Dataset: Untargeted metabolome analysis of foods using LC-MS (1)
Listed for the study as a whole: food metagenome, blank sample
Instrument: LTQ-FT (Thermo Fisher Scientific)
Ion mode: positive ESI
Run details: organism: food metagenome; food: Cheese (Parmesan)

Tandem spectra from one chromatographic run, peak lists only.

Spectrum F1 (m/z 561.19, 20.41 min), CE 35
masses = { 250.05, 340.20, 358.27, 383.25, 453.25, 460.25, 471.40, 489.30, 543.24 };
heights = { 41, 610, 46, 53, 48, 308, 330, 238, 1000 };

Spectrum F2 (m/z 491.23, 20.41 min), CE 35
masses = { 360.09 };
heights = { 1000 };

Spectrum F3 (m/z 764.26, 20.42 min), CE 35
masses = { 351.08, 453.29, 543.32, 561.33, 663.38, 692.44, 746.25 };
heights = { 56, 140, 1000, 96, 44, 84, 186 };

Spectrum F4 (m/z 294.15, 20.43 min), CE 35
masses = { 276.16 };
heights = { 1000 };

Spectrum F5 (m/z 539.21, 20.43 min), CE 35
masses = { 227.68, 318.16, 336.04, 521.04 };
heights = { 64, 801, 59, 1000 };

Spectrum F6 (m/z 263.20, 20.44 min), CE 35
masses = { 88.16, 131.06, 132.06, 136.10, 144.98, 145.99, 149.96, 173.07, 174.95, 176.92, 201.31, 208.07, 216.95, 219.15, 222.05, 227.13, 228.14, 234.93, 243.12, 244.97, 245.75, 248.14 };
heights = { 77, 83, 874, 82, 202, 87, 263, 130, 125, 74, 316, 60, 650, 244, 959, 123, 67, 88, 84, 1000, 66, 69 };

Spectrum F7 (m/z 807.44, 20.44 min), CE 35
masses = { 259.46, 299.00, 357.93, 376.24, 379.25, 419.47, 436.14, 518.87, 524.50, 529.32, 542.38, 546.74, 547.43, 564.48, 604.88, 679.50, 686.64, 701.32, 754.80, 771.07, 789.72, 790.50 };
heights = { 71, 64, 60, 138, 50, 51, 335, 69, 78, 138, 80, 811, 977, 1000, 88, 850, 50, 181, 67, 131, 563, 195 };

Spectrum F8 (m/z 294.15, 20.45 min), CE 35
masses = { 276.15 };
heights = { 1000 };

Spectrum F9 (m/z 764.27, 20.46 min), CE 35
masses = { 543.22, 561.21, 663.34, 692.45, 746.31 };
heights = { 1000, 69, 71, 61, 192 };

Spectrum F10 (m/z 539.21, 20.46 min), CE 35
masses = { 318.06, 318.69, 431.16, 521.08 };
heights = { 1000, 43, 40, 995 };

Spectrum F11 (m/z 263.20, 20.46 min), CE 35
masses = { 131.91, 147.83, 173.13, 174.99, 180.90, 189.50, 198.60, 216.89, 219.13, 222.01, 227.20, 234.89, 245.06, 245.99 };
heights = { 1000, 100, 90, 61, 82, 69, 76, 231, 139, 705, 45, 97, 493, 57 };

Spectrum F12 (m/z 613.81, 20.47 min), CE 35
masses = { 197.75, 327.27, 382.29, 394.38, 397.23, 402.55, 426.22, 434.16, 466.35, 482.23, 483.52, 487.33, 494.93, 496.18, 522.32, 527.86, 540.12, 547.65, 549.79, 556.03, 576.79, 596.37 };
heights = { 150, 208, 459, 479, 231, 131, 161, 429, 110, 530, 520, 126, 89, 207, 171, 169, 220, 89, 97, 246, 1000, 119 };

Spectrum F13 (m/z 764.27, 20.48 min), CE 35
masses = { 351.39, 453.26, 543.37, 561.28, 663.34, 692.36, 746.38 };
heights = { 57, 185, 1000, 50, 71, 195, 122 };

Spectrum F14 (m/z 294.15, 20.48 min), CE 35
masses = { 276.11 };
heights = { 1000 };

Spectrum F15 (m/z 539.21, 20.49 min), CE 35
masses = { 318.07, 407.22, 430.92, 520.65, 521.25 };
heights = { 775, 45, 93, 267, 1000 };

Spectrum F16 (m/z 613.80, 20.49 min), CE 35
masses = { 348.18, 401.68, 425.94, 432.07, 440.20, 452.51, 462.12, 465.97, 468.32, 481.93, 532.19, 551.24, 567.12, 576.48, 577.90, 580.38 };
heights = { 153, 131, 223, 365, 147, 251, 257, 218, 307, 208, 1000, 220, 243, 244, 159, 133 };

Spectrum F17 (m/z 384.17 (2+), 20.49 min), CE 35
masses = { 211.02, 228.04, 335.34, 375.43, 442.35, 443.30, 540.23, 541.21 };
heights = { 57, 289, 1000, 41, 261, 55, 906, 62 };

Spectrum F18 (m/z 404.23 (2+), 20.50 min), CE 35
masses = { 231.20, 244.12, 245.15, 266.13, 323.25, 331.17, 376.40, 377.35, 387.14, 394.37, 395.65, 396.52, 529.30, 542.37, 546.57, 547.41, 548.44, 564.46, 565.54, 566.46, 661.52, 679.22 };
heights = { 78, 835, 94, 153, 47, 66, 53, 65, 61, 149, 365, 184, 52, 165, 102, 344, 81, 1000, 184, 49, 177, 55 };

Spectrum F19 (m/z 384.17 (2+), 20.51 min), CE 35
masses = { 228.11, 335.29, 442.34, 540.28, 541.20, 665.28 };
heights = { 198, 1000, 265, 619, 69, 44 };

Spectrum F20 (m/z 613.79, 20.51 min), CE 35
masses = { 390.15, 409.98, 423.49, 429.30, 462.20, 467.41, 482.34, 484.20, 516.55, 526.56, 541.10, 555.60, 556.40, 570.10, 595.26 };
heights = { 74, 154, 86, 182, 441, 61, 1000, 211, 127, 170, 219, 86, 296, 183, 328 };

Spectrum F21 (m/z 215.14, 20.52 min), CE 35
masses = { 69.97, 115.94, 169.01, 173.87, 197.02 };
heights = { 1000, 101, 834, 44, 205 };

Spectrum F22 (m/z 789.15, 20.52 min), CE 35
masses = { 464.48, 544.50, 562.31, 642.42, 691.50 };
heights = { 78, 55, 144, 92, 1000 };

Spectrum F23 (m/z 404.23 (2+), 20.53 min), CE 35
masses = { 147.07, 231.14, 244.09, 245.19, 266.24, 331.48, 376.34, 377.36, 386.76, 394.33, 395.53, 396.38, 524.27, 542.35, 546.32, 547.33, 548.55, 564.41, 565.42, 566.61, 661.51, 662.47 };
heights = { 70, 80, 909, 120, 83, 151, 75, 155, 197, 91, 540, 105, 96, 156, 66, 301, 97, 1000, 336, 61, 189, 100 };

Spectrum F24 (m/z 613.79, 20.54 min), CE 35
masses = { 326.75, 439.18, 444.05, 454.10, 462.22, 466.29, 467.16, 484.26, 495.01, 496.34, 523.26, 533.25, 544.89, 546.25, 549.09, 550.24, 555.02, 556.17, 567.14, 569.00, 575.84, 595.24 };
heights = { 503, 604, 1000, 407, 499, 316, 333, 303, 332, 493, 263, 298, 985, 318, 558, 226, 647, 574, 326, 427, 819, 484 };

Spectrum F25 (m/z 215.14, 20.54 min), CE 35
masses = { 69.94, 116.05, 130.03, 169.04, 197.13, 198.08 };
heights = { 1000, 92, 45, 602, 212, 272 };

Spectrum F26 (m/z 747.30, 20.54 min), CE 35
masses = { 258.16, 292.36, 294.12, 410.32, 438.33, 456.32, 601.57, 619.02, 636.12, 642.40, 656.33, 689.44, 729.02 };
heights = { 860, 556, 386, 299, 1000, 295, 202, 406, 139, 377, 317, 613, 949 };

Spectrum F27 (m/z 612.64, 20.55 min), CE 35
masses = { 288.36, 338.34, 451.33, 462.04, 488.79, 506.15, 529.48, 543.89, 574.12, 576.10, 577.22, 594.19 };
heights = { 424, 274, 309, 282, 308, 1000, 109, 120, 460, 154, 431, 110 };

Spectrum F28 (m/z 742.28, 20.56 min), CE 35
masses = { 222.02, 311.48, 318.19, 383.32, 413.03, 431.12, 521.12, 521.73, 539.20, 580.22, 706.01, 723.34, 724.17 };
heights = { 59, 50, 116, 60, 58, 88, 1000, 56, 291, 82, 76, 44, 479 };

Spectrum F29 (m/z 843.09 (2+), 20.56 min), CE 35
masses = { 616.50, 802.59, 1164.72, 1532.65, 1579.34, 1665.06 };
heights = { 1000, 402, 524, 491, 398, 211 };

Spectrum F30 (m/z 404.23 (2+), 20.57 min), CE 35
masses = { 231.23, 244.13, 245.23, 266.22, 331.11, 377.27, 386.74, 387.39, 394.32, 395.80, 396.82, 529.51, 542.41, 543.45, 546.50, 547.42, 548.43, 564.43, 565.42, 661.58, 662.68, 679.43 };
heights = { 99, 828, 94, 131, 101, 116, 138, 105, 151, 604, 50, 46, 150, 47, 116, 293, 122, 1000, 305, 115, 57, 55 };
